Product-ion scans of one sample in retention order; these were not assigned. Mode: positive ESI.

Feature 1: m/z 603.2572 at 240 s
(95.044 6%) (141.088 8%) (157.055 6%) (167.103 7%)
(170.108 7%) (177.112 7%) (206.126 9%) (207.132 7%)
(215.023 6%) (236.150 7%) (237.022 7%) (239.089 6%)
(239.123 8%) (257.147 7%) (261.109 21%) (262.111 9%)
(267.155 7%) (268.085 7%) (275.199 6%) (293.174 7%)
(306.173 7%) (313.177 9%) (338.210 9%) (345.690 9%)
(347.153 8%) (365.134 100%) (366.140 23%) (367.142 13%)
(386.247 8%) (398.264 6%) (422.275 7%) (425.714 6%)
(435.686 9%) (444.122 7%) (462.287 8%) (520.626 7%)

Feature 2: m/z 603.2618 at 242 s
(95.086 8%) (111.046 8%) (123.040 8%) (123.095 10%)
(131.085 12%) (155.089 10%) (184.072 7%) (191.066 7%)
(193.086 8%) (199.097 8%) (237.147 9%) (240.059 8%)
(251.097 8%) (255.072 11%) (259.076 10%) (261.106 18%)
(264.076 9%) (267.122 8%) (271.111 8%) (275.208 9%)
(285.081 14%) (299.107 8%) (307.988 12%) (327.114 8%)
(327.186 7%) (363.179 8%) (364.205 15%) (365.134 100%)
(365.182 11%) (366.141 22%) (367.134 12%) (374.140 9%)
(385.228 8%) (487.237 8%) (539.317 8%) (601.242 62%)

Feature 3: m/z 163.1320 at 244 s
(103.054 6%) (105.032 100%) (106.034 17%) (107.068 7%)
(123.081 7%) (134.060 7%)

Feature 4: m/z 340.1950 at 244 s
(91.053 7%) (105.070 8%) (117.067 7%) (119.085 9%)
(127.071 7%) (133.102 13%) (139.067 7%) (146.050 8%)
(153.082 8%) (160.117 8%) (161.077 9%) (161.115 7%)
(161.134 7%) (163.074 31%) (168.011 8%) (182.992 7%)
(184.069 16%) (184.104 7%) (189.090 7%) (203.143 18%)
(219.173 100%) (220.174 26%) (223.071 7%) (231.073 7%)
(239.966 8%) (244.061 10%) (253.016 6%) (273.141 8%)
(281.091 7%) (287.153 7%) (311.060 18%) (338.100 5%)

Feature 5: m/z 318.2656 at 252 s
(91.062 6%) (105.039 6%) (127.003 6%) (149.016 7%)
(149.058 9%) (150.063 10%) (150.100 6%) (193.133 6%)
(199.168 100%) (200.173 20%) (201.161 7%) (213.184 5%)
(221.198 6%) (225.963 5%) (226.953 6%) (231.075 5%)
(237.086 6%) (263.159 6%) (281.167 9%) (282.809 5%)
(299.192 7%) (301.249 6%) (318.264 88%)

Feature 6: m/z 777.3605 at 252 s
(109.104 59%) (110.070 59%) (143.084 56%) (151.073 56%)
(159.122 62%) (167.077 56%) (167.108 62%) (181.108 56%)
(191.089 59%) (203.111 56%) (240.108 59%) (241.166 56%)
(273.143 80%) (273.187 56%) (281.200 62%) (301.146 64%)
(307.193 100%) (351.206 59%) (408.136 62%) (415.159 59%)
(417.159 74%) (423.255 69%) (424.066 74%) (469.311 72%)
(473.191 72%) (504.275 59%) (521.306 64%) (601.176 72%)
(608.132 67%) (611.363 67%) (653.216 67%) (657.369 62%)
(678.207 59%) (688.394 59%) (689.304 64%) (761.077 62%)

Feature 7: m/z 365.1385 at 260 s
(111.042 6%) (111.982 7%) (121.063 6%) (128.108 6%)
(131.082 8%) (143.112 7%) (145.103 10%) (167.069 7%)
(179.022 6%) (183.063 7%) (183.102 6%) (193.064 10%)
(210.072 7%) (211.091 7%) (211.163 7%) (224.132 7%)
(290.115 9%) (295.186 6%) (327.184 8%) (329.130 6%)
(329.206 7%) (331.208 7%) (345.192 6%) (347.216 6%)
(347.256 6%) (363.116 6%) (363.202 9%) (365.133 100%)

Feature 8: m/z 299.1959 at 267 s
(92.052 6%) (94.066 5%) (103.068 5%) (105.069 5%)
(107.049 12%) (108.055 5%) (109.099 4%) (132.076 5%)
(133.064 25%) (134.066 7%) (137.060 5%) (141.053 5%)
(149.098 4%) (150.098 6%) (151.015 5%) (183.021 4%)
(183.174 13%) (191.116 4%) (192.107 5%) (193.100 7%)
(200.201 5%) (223.127 5%) (226.217 4%) (236.236 11%)
(237.098 5%) (237.965 4%) (257.246 22%) (258.248 8%)
(263.166 5%) (264.225 19%) (266.246 100%) (275.244 5%)
(276.091 5%) (279.140 5%) (284.259 28%) (299.195 21%)

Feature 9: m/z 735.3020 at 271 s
(82.962 10%) (122.104 9%) (169.095 8%) (196.109 9%)
(204.130 10%) (210.021 7%) (210.124 10%) (216.021 8%)
(235.131 8%) (263.163 8%) (287.112 9%) (308.208 9%)
(333.204 11%) (334.210 9%) (341.185 8%) (373.879 9%)
(380.730 11%) (391.237 9%) (391.728 8%) (415.504 10%)
(421.242 8%) (433.253 11%) (472.115 8%) (475.204 8%)
(490.719 8%) (532.225 8%) (551.617 10%) (560.073 9%)
(609.364 8%) (645.874 9%) (651.262 9%) (658.400 9%)
(691.301 10%) (727.424 8%) (733.414 9%) (735.299 100%)

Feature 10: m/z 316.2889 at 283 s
(94.064 4%) (99.078 3%) (105.033 6%) (106.038 3%)
(106.065 3%) (107.072 6%) (109.102 4%) (113.079 3%)
(116.071 3%) (123.070 8%) (123.114 3%) (143.055 3%)
(144.108 3%) (149.062 10%) (150.059 3%) (151.073 3%)
(162.002 3%) (169.085 3%) (177.162 3%) (198.196 3%)
(206.146 3%) (225.061 3%) (248.231 5%) (250.253 16%)
(251.255 5%) (262.253 5%) (263.002 3%) (263.236 5%)
(271.094 6%) (278.032 3%) (278.248 4%) (279.195 4%)
(280.262 100%) (281.266 29%) (298.271 23%) (299.277 3%)

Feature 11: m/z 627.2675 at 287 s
(125.093 5%) (137.053 7%) (169.099 5%) (172.859 6%)
(181.098 6%) (184.069 7%) (192.063 6%) (193.114 5%)
(202.981 5%) (209.088 5%) (233.126 5%) (317.247 5%)
(343.141 4%) (362.163 5%) (369.192 6%) (383.193 6%)
(409.202 5%) (416.733 5%) (423.088 6%) (427.114 5%)
(459.270 6%) (474.304 5%) (579.828 5%) (591.292 5%)
(591.330 4%) (623.392 5%) (625.283 8%) (625.340 4%)
(627.261 100%)

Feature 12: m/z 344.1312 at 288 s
(105.033 10%) (106.034 6%) (111.042 4%) (123.007 3%)
(124.048 4%) (147.064 4%) (153.089 4%) (155.070 8%)
(156.075 3%) (159.065 4%) (163.075 35%) (164.080 4%)
(170.063 4%) (173.076 7%) (181.061 4%) (207.055 4%)
(209.054 3%) (209.082 4%) (211.094 6%) (223.204 4%)
(227.198 22%) (228.207 7%) (229.037 4%) (240.232 6%)
(249.034 3%) (251.081 18%) (252.082 7%) (273.059 12%)
(277.085 4%) (309.205 6%) (325.114 4%) (329.169 4%)
(334.152 4%) (336.701 4%) (342.170 4%) (344.129 100%)

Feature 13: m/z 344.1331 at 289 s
(101.021 8%) (105.032 14%) (109.060 7%) (111.044 8%)
(129.053 8%) (130.087 9%) (141.016 7%) (155.068 24%)
(157.015 7%) (157.092 7%) (163.075 73%) (164.077 20%)
(165.076 7%) (195.114 9%) (205.202 8%) (213.911 7%)
(227.199 45%) (228.204 16%) (233.026 8%) (251.077 19%)
(262.138 7%) (273.063 16%) (284.132 8%) (285.088 8%)
(293.208 11%) (296.167 8%) (297.150 8%) (298.004 7%)
(307.229 13%) (309.198 10%) (325.236 8%) (338.136 11%)
(341.205 7%) (342.155 7%) (342.251 8%) (344.131 100%)

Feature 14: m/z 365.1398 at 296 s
(105.030 4%) (123.046 5%) (152.025 5%) (155.105 5%)
(243.097 4%) (264.978 5%) (271.969 5%) (321.150 5%)
(321.193 5%) (331.077 5%) (331.189 5%) (349.275 5%)
(363.212 10%) (365.134 100%)

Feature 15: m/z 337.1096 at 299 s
(122.109 33%) (128.063 36%) (139.033 38%) (187.056 40%)
(214.106 34%) (221.154 38%) (229.154 41%) (233.181 34%)
(261.212 36%) (275.076 34%) (285.165 40%) (293.208 33%)
(295.056 33%) (319.148 33%) (319.198 38%) (335.190 26%)
(335.221 100%)

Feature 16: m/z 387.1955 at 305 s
(98.974 5%) (117.070 4%) (129.072 6%) (143.112 5%)
(148.124 6%) (149.056 5%) (155.058 5%) (170.110 5%)
(175.014 22%) (179.104 5%) (189.106 6%) (200.009 6%)
(231.071 10%) (275.067 6%) (309.018 5%) (311.175 6%)
(316.659 5%) (331.128 100%) (332.138 16%) (333.144 4%)
(339.219 5%) (367.227 6%) (369.165 5%) (374.229 5%)
(384.326 7%) (385.220 7%) (385.295 5%) (387.190 44%)

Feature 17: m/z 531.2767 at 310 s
(104.060 9%) (107.084 4%) (111.040 4%) (115.052 6%)
(115.069 4%) (119.084 100%) (120.087 20%) (121.090 4%)
(133.061 13%) (185.025 4%) (185.114 4%) (192.106 4%)
(218.120 4%) (227.123 4%) (235.144 6%) (237.161 5%)
(243.100 4%) (244.102 4%) (245.027 4%) (245.093 4%)
(247.135 4%) (249.084 4%) (253.149 7%) (263.129 14%)
(264.127 8%) (265.138 7%) (279.123 5%) (281.190 4%)
(301.038 4%) (307.120 8%) (334.217 4%) (362.241 4%)
(397.205 11%) (398.199 5%) (411.173 12%) (531.273 38%)

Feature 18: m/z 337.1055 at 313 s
(145.110 6%) (149.096 6%) (159.097 4%) (177.085 4%)
(183.129 5%) (187.067 5%) (209.894 6%) (247.083 4%)
(247.124 5%) (257.188 6%) (268.097 5%) (293.147 5%)
(297.061 5%) (321.173 4%) (321.243 5%) (331.226 4%)
(335.218 43%) (337.103 100%)

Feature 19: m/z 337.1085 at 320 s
(137.051 11%) (144.096 12%) (166.086 11%) (219.174 12%)
(220.173 13%) (280.264 12%) (311.048 11%) (313.194 12%)
(315.175 11%) (322.227 11%) (329.195 12%) (335.177 9%)
(335.217 100%)

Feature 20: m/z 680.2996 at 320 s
(119.087 7%) (135.114 7%) (173.082 7%) (174.098 7%)
(177.117 7%) (184.077 8%) (217.107 7%) (228.135 8%)
(245.233 9%) (313.176 8%) (335.211 7%) (337.108 41%)
(338.110 10%) (340.906 7%) (341.192 7%) (365.135 100%)
(365.221 10%) (366.137 16%) (366.201 7%) (367.210 8%)
(403.266 8%) (422.180 8%) (452.917 10%) (488.202 7%)
(557.352 8%) (601.302 9%) (618.269 7%) (649.836 9%)
(658.879 7%) (661.315 7%) (677.383 12%) (677.785 9%)
(677.823 12%) (678.312 13%) (678.432 8%) (680.299 24%)

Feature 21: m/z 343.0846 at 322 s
(105.032 99%) (132.971 11%) (145.103 6%) (149.059 100%)
(150.986 12%) (151.060 6%) (163.074 55%) (164.077 15%)
(180.988 6%) (197.015 6%) (197.121 5%) (212.979 7%)
(216.988 7%) (220.986 16%) (221.989 6%) (226.977 8%)
(227.125 5%) (232.995 5%) (238.997 10%) (241.997 7%)
(265.008 14%) (267.012 19%) (279.197 6%) (281.018 8%)
(282.020 5%) (283.025 19%) (284.028 10%) (287.021 11%)
(291.027 6%) (315.026 6%) (317.037 6%) (325.196 24%)
(325.262 8%) (341.083 19%) (343.081 96%)

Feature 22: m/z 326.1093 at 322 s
(97.070 6%) (103.074 8%) (105.033 15%) (106.038 7%)
(109.067 9%) (109.098 7%) (123.040 7%) (131.100 6%)
(149.058 21%) (153.079 9%) (179.112 8%) (181.036 7%)
(185.149 7%) (189.035 6%) (193.149 7%) (225.061 7%)
(233.056 7%) (265.007 6%) (267.266 13%) (268.265 9%)
(283.264 7%) (285.064 7%) (285.278 28%) (286.285 7%)
(303.291 6%) (307.264 8%) (309.205 5%) (311.062 7%)
(324.218 7%) (326.106 100%)

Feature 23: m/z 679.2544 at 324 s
(95.084 6%) (121.063 6%) (121.100 5%) (125.022 5%)
(135.112 6%) (177.112 5%) (211.065 7%) (219.139 5%)
(231.901 5%) (268.071 5%) (280.131 6%) (283.161 5%)
(298.869 5%) (303.233 5%) (334.210 5%) (337.102 42%)
(338.108 11%) (339.110 5%) (364.155 5%) (365.133 100%)
(365.218 7%) (366.139 13%) (367.145 5%) (372.239 5%)
(373.198 5%) (382.077 5%) (384.245 5%) (392.023 6%)
(445.199 7%) (511.727 5%) (535.318 5%) (600.415 5%)
(616.437 5%) (619.252 5%) (621.313 6%) (677.320 8%)

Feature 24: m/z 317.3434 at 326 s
(95.083 3%) (105.033 27%) (106.037 14%) (107.039 3%)
(110.103 3%) (129.066 4%) (149.058 100%) (150.063 26%)
(151.066 5%) (179.182 3%) (245.243 4%) (259.037 3%)
(277.167 4%) (281.057 4%) (281.204 4%) (295.111 3%)
(301.104 3%) (301.152 4%)

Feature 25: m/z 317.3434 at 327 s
(93.066 5%) (105.032 28%) (105.078 6%) (106.037 9%)
(107.041 6%) (111.113 5%) (125.095 6%) (131.089 7%)
(133.102 5%) (139.113 5%) (141.121 5%) (141.959 9%)
(143.100 5%) (149.059 100%) (149.135 11%) (150.062 38%)
(151.054 5%) (155.137 5%) (165.091 5%) (170.126 5%)
(179.143 6%) (183.131 6%) (183.161 5%) (212.095 7%)
(220.023 5%) (227.013 6%) (228.090 6%) (245.225 5%)
(246.156 5%) (253.247 5%) (264.157 6%) (279.094 5%)
(279.235 9%) (282.258 6%) (284.165 5%) (315.126 5%)

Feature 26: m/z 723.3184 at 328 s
(91.054 5%) (106.065 4%) (107.085 4%) (110.072 5%)
(121.098 4%) (141.114 4%) (145.107 4%) (153.083 4%)
(155.142 4%) (199.074 4%) (215.105 4%) (218.195 4%)
(224.135 4%) (225.163 7%) (229.088 4%) (295.179 6%)
(296.229 5%) (303.940 4%) (335.221 5%) (337.103 100%)
(337.231 4%) (338.104 23%) (338.241 4%) (339.105 5%)
(339.247 9%) (345.207 5%) (405.259 5%) (408.146 4%)
(409.197 13%) (410.201 11%) (411.225 5%) (445.132 5%)
(549.318 4%) (585.331 4%) (645.303 10%) (647.325 5%)

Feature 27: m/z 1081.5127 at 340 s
(111.041 12%) (129.055 8%) (155.070 38%) (156.071 8%)
(173.080 23%) (175.070 7%) (197.132 7%) (203.072 8%)
(217.108 15%) (231.094 8%) (239.135 7%) (247.093 11%)
(265.117 8%) (267.148 11%) (275.066 7%) (290.176 7%)
(325.178 10%) (329.221 7%) (350.711 7%) (390.077 8%)
(397.213 7%) (467.083 7%) (477.296 7%) (543.291 7%)
(560.219 8%) (668.411 7%) (800.456 8%) (829.252 9%)
(895.953 7%) (993.506 10%) (1000.292 8%) (1017.440 7%)
(1024.323 7%) (1078.577 8%) (1079.528 7%) (1081.511 100%)

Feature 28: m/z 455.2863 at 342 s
(135.084 5%) (145.103 5%) (149.071 4%) (163.069 4%)
(187.094 5%) (189.131 5%) (200.150 6%) (201.115 3%)
(223.157 5%) (233.126 4%) (258.142 4%) (266.109 23%)
(267.153 4%) (276.093 4%) (297.170 4%) (299.196 4%)
(300.163 5%) (309.168 5%) (310.171 4%) (312.094 4%)
(312.157 5%) (313.268 6%) (325.225 4%) (342.137 4%)
(374.140 4%) (386.860 4%) (393.166 4%) (437.263 4%)
(447.211 4%) (453.201 4%) (453.303 3%) (453.336 5%)
(455.284 100%)

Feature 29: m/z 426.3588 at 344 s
(113.092 4%) (116.981 5%) (129.053 5%) (133.003 5%)
(138.086 4%) (167.977 4%) (179.139 4%) (196.101 4%)
(203.052 4%) (227.097 6%) (232.095 5%) (235.167 3%)
(237.184 4%) (240.135 4%) (255.059 4%) (258.059 4%)
(273.151 5%) (278.222 6%) (289.100 5%) (294.213 4%)
(307.260 30%) (308.271 13%) (311.136 6%) (325.996 5%)
(349.256 4%) (365.864 5%) (381.230 4%) (391.288 4%)
(391.339 4%) (409.314 4%) (423.210 3%) (424.217 5%)
(424.275 4%) (424.320 4%) (426.357 100%)

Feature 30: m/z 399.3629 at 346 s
(113.067 8%) (115.086 7%) (130.067 6%) (134.074 10%)
(159.070 16%) (165.132 9%) (171.099 7%) (191.108 6%)
(192.109 6%) (251.152 8%) (273.121 8%) (291.193 7%)
(296.291 100%) (297.302 17%) (300.156 6%) (344.066 7%)
(357.223 4%) (358.140 7%) (361.262 7%) (369.190 5%)
(380.330 6%)

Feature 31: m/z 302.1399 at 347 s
(105.032 18%) (106.034 7%) (125.059 6%) (145.127 8%)
(163.074 100%) (164.076 14%) (196.976 6%) (224.099 7%)
(226.175 7%) (286.012 6%) (300.291 8%)

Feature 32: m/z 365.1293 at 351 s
(155.051 7%) (195.083 5%) (229.217 5%) (243.077 7%)
(262.186 6%) (335.196 5%) (348.175 7%) (354.953 6%)
(363.199 16%) (363.237 6%) (365.133 100%)

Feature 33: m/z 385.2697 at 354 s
(99.055 6%) (129.066 6%) (130.050 5%) (131.025 6%)
(131.082 6%) (138.086 4%) (139.088 4%) (144.060 6%)
(147.073 5%) (166.025 5%) (166.086 6%) (173.142 5%)
(182.115 17%) (183.121 6%) (189.128 6%) (193.191 5%)
(196.106 7%) (213.141 5%) (233.117 5%) (233.187 5%)
(237.221 4%) (238.232 5%) (271.759 5%) (298.076 5%)
(307.172 6%) (349.680 5%) (383.203 5%) (385.265 100%)

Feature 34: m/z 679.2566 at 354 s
(95.044 5%) (105.037 6%) (117.093 5%) (137.086 5%)
(164.101 6%) (166.086 7%) (201.147 5%) (230.097 5%)
(231.142 6%) (252.068 5%) (267.083 5%) (295.835 5%)
(317.175 6%) (335.186 11%) (337.103 100%) (338.105 23%)
(339.108 7%) (341.205 6%) (341.236 6%) (351.232 5%)
(354.204 7%) (357.204 5%) (357.293 6%) (363.969 5%)
(365.134 75%) (366.136 11%) (373.233 7%) (385.264 5%)
(399.833 5%) (403.255 5%) (426.210 5%) (436.246 5%)
(457.303 5%) (477.287 5%) (478.217 6%) (639.358 6%)

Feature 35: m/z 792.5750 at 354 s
(123.080 7%) (133.083 7%) (163.077 7%) (164.096 8%)
(177.107 9%) (181.090 7%) (193.118 5%) (213.057 6%)
(220.117 6%) (221.132 13%) (227.103 5%) (229.213 6%)
(259.172 8%) (317.179 5%) (353.218 7%) (365.132 33%)
(380.113 5%) (380.249 8%) (398.216 6%) (399.229 5%)
(433.286 5%) (449.282 5%) (450.103 5%) (493.383 6%)
(524.315 6%) (527.274 6%) (531.281 6%) (549.210 5%)
(575.236 6%) (619.209 6%) (731.499 9%) (773.573 5%)
(775.545 14%) (777.538 9%) (778.530 6%) (792.563 100%)

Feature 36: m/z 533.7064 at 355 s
(105.030 28%) (117.089 6%) (163.074 25%) (179.997 7%)
(252.007 7%) (281.093 7%) (283.097 7%) (285.702 7%)
(295.237 7%) (311.062 6%) (341.068 6%) (343.255 7%)
(359.093 5%) (361.375 6%) (361.685 6%) (362.126 100%)
(363.125 20%) (364.117 8%) (366.252 7%) (370.084 6%)
(382.115 6%) (395.221 6%) (435.270 6%) (467.314 6%)
(475.290 6%) (477.273 7%) (493.347 6%) (501.915 6%)
(503.131 31%) (504.132 6%) (515.303 6%) (515.391 7%)
(522.148 6%) (530.413 11%) (531.266 5%) (531.371 9%)

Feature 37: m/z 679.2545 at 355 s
(105.034 5%) (163.068 9%) (199.094 7%) (214.033 6%)
(263.083 7%) (304.227 6%) (317.161 7%) (319.257 6%)
(327.182 6%) (335.195 7%) (336.190 6%) (337.102 100%)
(337.199 5%) (338.037 6%) (338.105 26%) (338.183 8%)
(339.109 12%) (339.343 6%) (353.195 7%) (362.896 8%)
(365.134 83%) (366.141 27%) (367.137 6%) (370.235 7%)
(378.235 6%) (441.224 5%) (459.262 6%) (467.305 6%)
(497.879 9%) (515.146 6%) (593.391 7%) (677.262 6%)

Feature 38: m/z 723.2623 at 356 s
(95.046 6%) (97.060 7%) (196.094 23%) (209.059 6%)
(211.163 9%) (227.129 6%) (235.008 6%) (243.111 8%)
(250.117 8%) (259.124 6%) (281.137 7%) (289.039 7%)
(289.211 6%) (312.146 6%) (319.204 6%) (357.192 6%)
(365.127 10%) (366.133 6%) (378.215 10%) (381.107 59%)
(382.107 16%) (383.112 18%) (385.266 100%) (386.266 9%)
(421.233 6%) (429.289 6%) (444.092 6%) (454.187 6%)
(455.196 6%) (480.092 6%) (482.246 7%) (492.755 6%)
(495.110 6%) (496.770 9%) (673.266 7%) (721.430 8%)

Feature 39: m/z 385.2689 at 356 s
(97.066 5%) (133.085 5%) (138.088 26%) (139.079 5%)
(175.143 5%) (177.112 4%) (181.127 5%) (182.113 4%)
(193.116 5%) (196.094 46%) (197.098 4%) (236.850 5%)
(273.239 5%) (307.178 6%) (347.215 5%) (355.680 5%)
(385.266 100%)

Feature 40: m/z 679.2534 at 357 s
(146.091 6%) (163.071 6%) (203.063 7%) (209.148 7%)
(215.067 7%) (269.156 5%) (269.280 7%) (291.226 6%)
(292.187 6%) (315.058 7%) (321.182 6%) (335.152 9%)
(335.185 6%) (335.214 6%) (337.104 100%) (338.105 25%)
(341.254 6%) (351.183 6%) (361.239 6%) (365.133 55%)
(366.138 21%) (381.187 7%) (387.227 6%) (395.242 5%)
(487.311 6%) (492.305 5%) (507.270 6%) (537.176 6%)
(605.292 7%) (631.404 5%) (639.357 7%) (670.303 6%)
(676.267 5%) (676.747 6%) (677.203 5%) (677.420 10%)

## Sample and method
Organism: Homo sapiens
Mass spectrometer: maXis
Preparation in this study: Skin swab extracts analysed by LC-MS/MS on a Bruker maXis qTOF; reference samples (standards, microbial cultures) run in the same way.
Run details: material: skin swab
Study: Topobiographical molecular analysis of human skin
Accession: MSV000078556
